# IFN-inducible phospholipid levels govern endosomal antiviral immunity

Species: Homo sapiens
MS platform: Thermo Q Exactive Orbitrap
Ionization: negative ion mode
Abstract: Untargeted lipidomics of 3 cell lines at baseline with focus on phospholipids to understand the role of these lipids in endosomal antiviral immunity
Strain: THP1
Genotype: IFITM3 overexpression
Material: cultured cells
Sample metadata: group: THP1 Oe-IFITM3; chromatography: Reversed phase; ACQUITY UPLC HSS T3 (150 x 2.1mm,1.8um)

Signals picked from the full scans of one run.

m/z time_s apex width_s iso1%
270.1472 154 5.6e3 47 -
168.0664 154 5.2e3 85 -
211.1091 154 1.8e4 118 -
205.1097 154 1.5e4 74 -
182.0934 154 1.1e4 98 -
195.1140 154 1.1e4 95 -
225.1250 154 7.5e3 53 -
177.1032 154 6.0e3 21 -
231.1356 154 5.3e3 72 -
283.1676 154 5.0e3 62 -
239.0681 154 4.7e3 11 -
210.9317 154 4.6e3 154 -
220.9964 155 1.5e4 109 -
186.0783 155 5.0e3 49 -
201.0621 155 4.8e3 14 -
271.1927 155 1.2e4 6 -
202.0293 155 1.0e4 4 -
182.0822 155 6.5e3 63 -
178.0621 156 6.9e3 42 -
234.8730 156 6.1e3 35 -
262.1572 156 5.4e3 46 -
236.9193 156 5.0e3 25 -
162.0669 157 1.5e4 116 -
252.1364 157 5.6e3 37 -
177.0668 157 4.8e3 32 -
229.1816 157 4.6e3 24 -
213.9087 157 2.0e4 112 -
269.1519 157 1.2e4 105 -
376.9182 157 5.1e3 62 -
217.1099 158 1.3e4 117 -
186.1216 158 5.2e3 29 -
153.1029 159 3.5e4 9 12
176.0828 159 2.0e4 129 -
359.0163 159 5.7e3 75 -
201.0781 159 5.4e3 4 -
161.0829 159 4.9e3 45 -
225.1113 160 5.4e4 5 14
285.1207 160 5.1e4 4 18
319.0711 160 5.0e4 4 -
320.0685 160 4.8e4 4 -
301.0983 160 4.6e4 4 13
223.0289 160 3.7e4 5 -
271.1050 160 2.6e4 4 -
174.9922 160 2.5e4 132 -
211.0953 160 2.4e4 4 -
321.0659 160 2.0e4 4 -
287.0826 160 1.9e4 5 -
306.0530 160 1.5e4 5 -
305.0555 160 1.2e4 4 -
243.0339 160 6.8e3 3 -
262.0631 160 6.7e3 4 -
272.8495 160 5.6e3 81 -
160.0513 160 5.5e3 107 -
224.0284 160 5.2e3 3 -
241.0397 160 5.1e3 3 -
257.0893 160 5.1e3 3 -
189.8639 160 4.9e3 26 -
399.9815 160 4.5e3 10 -
194.9378 160 6.0e3 83 -
201.9055 161 5.8e3 72 -
377.9160 161 5.5e3 33 -
205.1600 161 4.9e3 34 -
222.0890 161 4.7e3 31 -
197.0823 161 4.6e3 15 -
224.1410 162 9.9e3 45 -
295.9126 162 7.5e3 19 -
250.1570 162 6.5e3 84 -
236.9490 162 6.3e3 98 -
295.2292 162 5.1e3 18 -
152.0461 162 5.0e3 80 -
214.1533 162 4.9e3 15 -
176.9601 162 4.6e3 102 -
236.9778 163 2.7e4 139 -
180.1141 163 5.5e3 84 -
160.9762 164 9.2e3 3 -
513.2575 164 1.7e4 4 33
499.2418 164 6.6e3 2 -
453.2357 164 5.4e3 3 -
237.9751 166 5.0e3 4 -
250.1206 166 7.8e3 103 -
203.9910 168 1.4e4 103 -
434.1873 168 1.1e4 3 -
391.0227 168 7.4e3 12 -
387.0278 168 4.6e3 59 -
176.8951 168 4.8e3 17 -
239.0780 169 4.9e3 24 -
393.9644 169 4.7e3 36 -
153.1029 170 3.1e4 5 -
294.9147 171 4.6e3 107 -
157.0516 171 1.1e4 111 -
234.1255 171 8.8e3 65 -
287.1523 171 4.6e3 35 -
358.9452 172 6.5e3 31 -
269.0141 172 7.9e3 145 -
191.9839 174 1.7e4 149 -
160.9764 174 7.8e3 17 -
240.9694 174 7.2e3 65 -
330.9845 175 5.1e3 45 -
167.1075 175 4.6e3 43 -
155.1073 175 1.2e4 9 -
